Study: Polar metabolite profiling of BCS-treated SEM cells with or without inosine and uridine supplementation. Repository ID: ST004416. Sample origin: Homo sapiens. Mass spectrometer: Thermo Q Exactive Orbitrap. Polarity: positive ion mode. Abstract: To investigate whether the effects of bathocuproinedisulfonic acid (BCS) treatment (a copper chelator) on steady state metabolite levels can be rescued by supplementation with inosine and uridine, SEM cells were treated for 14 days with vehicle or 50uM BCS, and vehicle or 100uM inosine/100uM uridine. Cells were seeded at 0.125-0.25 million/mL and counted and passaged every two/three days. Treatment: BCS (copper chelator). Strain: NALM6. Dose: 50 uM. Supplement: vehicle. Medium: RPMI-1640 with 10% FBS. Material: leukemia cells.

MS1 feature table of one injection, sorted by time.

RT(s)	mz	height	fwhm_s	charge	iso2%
214	563.345	1.4e5	8	-	-
215	71.939	2.9e5	9	-	-
215	276.144	2.1e5	80	-	-
215	150.128	2.1e5	120	-	-
215	826.497	1.8e5	14	-	-
215	310.110	1.6e5	29	-	-
215	146.117	1.5e5	21	-	-
215	141.066	1.3e5	14	-	-
215	213.098	1.3e5	18	-	-
216	304.299	7.4e5	28	1	-
216	241.154	7.3e5	26	-	-
216	172.060	5.7e5	22	-	-
216	258.170	1.7e5	17	-	-
216	377.734	1.6e5	13	-	-
217	413.780	2.6e5	20	-	-
217	825.487	1.9e5	10	-	-
217	517.305	1.7e5	16	-	-
217	214.090	1.6e5	9	-	-
217	288.082	1.4e5	11	-	-
217	158.096	1.3e5	10	-	-
218	689.557	1.1e5	6	-	-
220	844.434	3.2e5	61	-	-
220	774.633	1.5e5	18	-	-
220	81.045	1.3e5	13	-	-
220	290.123	1.1e5	9	-	-
220	648.628	1.1e5	7	-	-
221	255.043	6.7e5	26	-	-
221	229.154	3.8e5	20	-	-
221	90.108	2.5e5	16	-	-
221	155.045	2.2e5	28	-	-
221	702.538	1.4e5	18	-	-
221	585.359	1.3e5	14	-	-
221	518.819	1.3e5	9	-	-
221	187.126	1.3e5	11	-	-
221	436.932	1.2e5	13	-	-
221	336.109	1.2e5	11	-	-
221	136.039	1.2e5	14	-	-
221	511.138	1.1e5	8	-	-
222	413.787	3.2e5	24	-	-
222	337.031	2.6e5	23	-	-
222	451.936	1.6e5	9	-	-
222	521.337	1.6e5	11	-	-
222	276.071	1.5e5	32	-	-
222	565.362	1.3e5	11	-	-
222	157.097	1.2e5	13	-	-
223	281.099	2.6e5	17	-	-
223	355.219	1.9e5	7	-	-
223	203.103	1.3e5	43	-	-
224	150.112	6.7e5	17	-	-
224	111.055	1.6e5	23	-	-
224	294.115	1.5e5	11	-	-
224	905.593	1.4e5	9	-	-
224	86.951	9.7e4	26	-	-
225	298.096	1.8e5	18	-	-
226	162.076	5.7e5	30	-	-
226	240.152	1.2e5	20	-	-
228	158.117	3.5e5	21	-	-
228	220.113	1.2e5	11	-	-
228	648.628	1.1e5	8	-	-
229	873.555	1.6e5	10	2	-
229	166.093	1.6e5	11	-	-
229	631.413	1.5e5	13	-	-
229	90.218	1.0e5	5	-	-
230	118.065	4.7e5	22	-	-
230	763.992	4.3e5	18	-	-
230	852.043	2.1e5	13	-	-
230	190.086	1.9e5	22	-	-
230	446.003	1.9e5	9	-	-
230	207.113	1.5e5	26	-	-
230	559.367	1.4e5	7	-	-
230	764.492	1.4e5	20	-	-
230	814.555	1.2e5	5	-	-
230	742.536	1.2e5	11	-	-
230	85.394	9.4e4	9	-	-
230	755.493	9.2e4	6	-	-
231	562.057	3.5e5	17	-	-
231	158.090	2.3e5	26	-	-
231	594.030	2.2e5	25	-	-
231	394.288	2.1e5	11	-	-
231	604.058	1.7e5	14	-	-
231	217.140	1.4e5	20	-	-
231	170.096	1.2e5	16	-	-
231	175.116	1.1e5	18	-	-
231	798.598	1.0e5	5	-	-
231	154.050	9.8e4	9	-	-
232	103.054	3.2e5	18	-	-
232	137.059	1.8e5	17	-	-
232	119.090	1.3e5	6	-	-
232	735.461	1.2e5	9	-	-
233	111.081	3.6e5	25	-	-
233	713.446	1.5e5	7	-	-
233	120.085	1.2e5	10	-	-
235	128.101	1.0e6	28	-	-
235	270.060	4.1e5	39	-	-
235	178.159	1.8e5	106	-	-
235	414.059	1.7e5	11	-	-
235	778.571	1.5e5	11	-	-
235	413.944	1.5e5	8	-	-
235	572.085	1.5e5	26	-	-
235	178.118	1.3e5	21	-	-
236	126.101	9.8e5	28	-	-
236	290.058	5.9e5	25	1	-
236	140.079	2.5e5	20	-	-
236	786.517	1.6e5	17	-	-
236	918.597	1.5e5	14	-	-
237	131.049	2.9e5	30	-	-
237	199.116	1.5e5	15	-	-
237	518.317	1.3e5	24	-	-
237	88.112	1.0e5	10	-	-
238	804.486	1.6e5	21	-	-
238	176.106	1.5e5	18	-	-
238	168.090	1.0e5	6	-	-
239	90.108	2.7e5	11	-	-
239	487.299	2.4e5	7	-	-
239	527.661	2.2e5	7	-	-
239	782.974	2.1e5	18	-	-
239	869.943	1.9e5	32	-	-
239	742.487	1.6e5	13	-	-
239	825.486	1.2e5	9	-	-
239	540.833	1.2e5	18	-	-
239	314.146	1.1e5	34	-	-
239	168.093	1.0e5	17	-	-
239	312.326	9.9e4	15	-	-
240	413.784	4.5e5	24	-	-
240	512.986	1.7e5	9	-	-
240	414.066	1.6e5	11	-	-
240	548.504	9.9e4	29	-	-
240	123.100	9.7e4	7	-	-
241	254.125	3.9e5	17	-	-
241	740.463	1.5e5	16	-	-
241	253.117	1.1e5	21	-	-
241	413.023	9.9e4	14	-	-
241	506.256	8.5e4	9	-	-
243	652.411	3.1e5	14	-	-
243	216.196	1.2e5	16	-	-
243	804.987	1.1e5	14	-	-
244	175.144	3.9e5	28	-	-
244	414.222	3.7e5	13	-	-
244	81.045	1.7e5	22	-	-
244	781.459	1.6e5	16	-	-
244	609.387	1.5e5	11	-	-
244	517.305	1.5e5	9	-	-
244	868.508	1.4e5	20	-	-
244	336.108	1.3e5	10	-	-
244	496.303	1.3e5	8	-	-
244	90.547	1.0e5	10	-	-
245	413.952	2.1e5	14	-	-
245	565.362	1.4e5	17	-	-
245	399.748	1.4e5	20	-	-
245	761.462	1.2e5	11	-	-
246	176.071	2.0e5	17	-	-
246	369.351	1.6e5	23	-	-
246	147.092	1.1e5	15	-	-
246	367.004	9.6e4	14	-	-
246	254.107	8.6e4	7	-	-
247	84.620	1.6e5	21	-	-
247	414.788	8.8e4	9	-	-
248	476.306	4.1e5	16	1	-
248	432.279	3.3e5	20	-	-
248	518.819	1.1e5	11	-	-
248	192.138	9.9e4	7	-	-
248	213.160	9.6e4	22	-	-
248	203.055	9.0e4	15	-	-
248	142.123	8.6e4	10	-	-
248	175.148	7.8e4	16	-	-
249	92.110	1.0e6	6	-	-
249	428.248	1.4e5	20	-	-
249	90.547	1.0e5	6	-	-
249	498.310	1.0e5	8	-	-
251	201.087	4.5e5	31	-	-
251	240.162	1.6e5	21	-	-
251	260.185	1.2e5	8	-	-
251	665.463	1.1e5	12	-	-
251	129.107	9.3e4	10	-	-
251	473.279	8.6e4	7	-	-
251	721.590	7.7e4	15	-	-
252	141.139	3.2e5	14	-	-
252	158.190	1.8e5	41	-	-
252	74.060	1.7e5	21	-	-
252	336.023	1.2e5	24	-	-
252	415.232	1.1e5	8	-	-
252	123.100	9.3e4	33	-	-
252	830.905	8.6e4	9	-	-
253	125.071	5.5e5	18	-	-
253	294.154	4.5e5	79	-	-
253	281.033	1.7e5	41	-	-
253	174.185	9.0e4	14	-	-
254	205.071	1.4e5	22	-	-
254	814.686	1.2e5	9	-	-
254	202.180	1.0e5	15	-	-
254	183.076	9.1e4	16	-	-
254	754.568	8.4e4	13	-	-
254	214.090	7.8e4	7	-	-
255	144.102	2.6e5	17	-	-
255	71.939	1.8e5	13	-	-
255	431.002	1.0e5	9	-	-
255	128.034	1.0e5	29	-	-
255	240.152	8.1e4	16	-	-
255	152.034	8.0e4	10	-	-
256	217.071	1.9e5	32	-	-
